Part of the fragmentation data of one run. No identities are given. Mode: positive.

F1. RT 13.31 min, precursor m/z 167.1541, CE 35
mz 60.8939, h 4 | mz 66.0987, h 3 | mz 67.0789, h 4 | mz 91.8608, h 6 | mz 91.8635, h 9 | mz 93.9698, h 4 | mz 94.0137, h 3 | mz 149.1320, h 4 | mz 158.8377, h 5 | mz 167.1540, h 100

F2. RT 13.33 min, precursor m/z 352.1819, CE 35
mz 74.0971, h 100 | mz 219.0567, h 14 | mz 279.0929, h 72

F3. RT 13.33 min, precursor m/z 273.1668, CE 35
mz 81.0368, h 1 | mz 91.8614, h 1 | mz 91.8644, h 1 | mz 196.7965, h 1 | mz 273.1668, h 100

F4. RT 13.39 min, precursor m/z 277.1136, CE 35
mz 91.8635, h 1 | mz 196.1463, h 1 | mz 277.1136, h 100

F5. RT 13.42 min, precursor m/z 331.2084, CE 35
mz 54.9752, h 2 | mz 91.8610, h 4 | mz 91.8643, h 5 | mz 101.9571, h 2 | mz 110.0435, h 3 | mz 184.1107, h 3 | mz 283.2999, h 3 | mz 324.2058, h 3 | mz 331.2085, h 100

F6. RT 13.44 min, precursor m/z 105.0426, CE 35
mz 51.5634, h 36 | mz 53.4910, h 36 | mz 55.4844, h 36 | mz 63.1090, h 38 | mz 66.5504, h 37 | mz 70.5857, h 41 | mz 78.6946, h 46 | mz 80.8527, h 42 | mz 86.4541, h 41 | mz 87.6607, h 100
mz 91.8633, h 78 | mz 97.0348, h 48

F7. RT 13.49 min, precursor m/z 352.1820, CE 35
mz 74.0970, h 100 | mz 219.0568, h 8 | mz 279.0928, h 84

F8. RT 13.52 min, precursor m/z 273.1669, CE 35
mz 70.9567, h 1 | mz 77.9284, h 1 | mz 91.8625, h 3 | mz 96.9611, h 1 | mz 227.1568, h 1 | mz 234.2104, h 1 | mz 273.1668, h 100

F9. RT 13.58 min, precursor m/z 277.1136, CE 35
mz 51.9449, h 1 | mz 53.0296, h 1 | mz 54.9355, h 1 | mz 61.9536, h 1 | mz 79.9040, h 1 | mz 81.0483, h 1 | mz 110.1132, h 1 | mz 121.9946, h 1 | mz 180.9497, h 1 | mz 196.0981, h 1
mz 248.9079, h 1 | mz 277.1136, h 100

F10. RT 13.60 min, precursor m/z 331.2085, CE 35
mz 91.8633, h 1 | mz 331.2084, h 100

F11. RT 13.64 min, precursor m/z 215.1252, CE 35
mz 50.9459, h 3 | mz 62.0478, h 4 | mz 91.8618, h 6 | mz 109.8545, h 4 | mz 112.9977, h 3 | mz 159.1434, h 4 | mz 215.1251, h 100

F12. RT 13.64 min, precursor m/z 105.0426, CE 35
mz 62.0592, h 34 | mz 64.0164, h 46 | mz 91.8624, h 100 | mz 102.0309, h 42

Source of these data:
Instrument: Thermo Q Exactive Orbitrap
Run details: run type: blank
Title: Metabolomic analysis of Axon Regeneration in Xenopus laevis Retina
Repository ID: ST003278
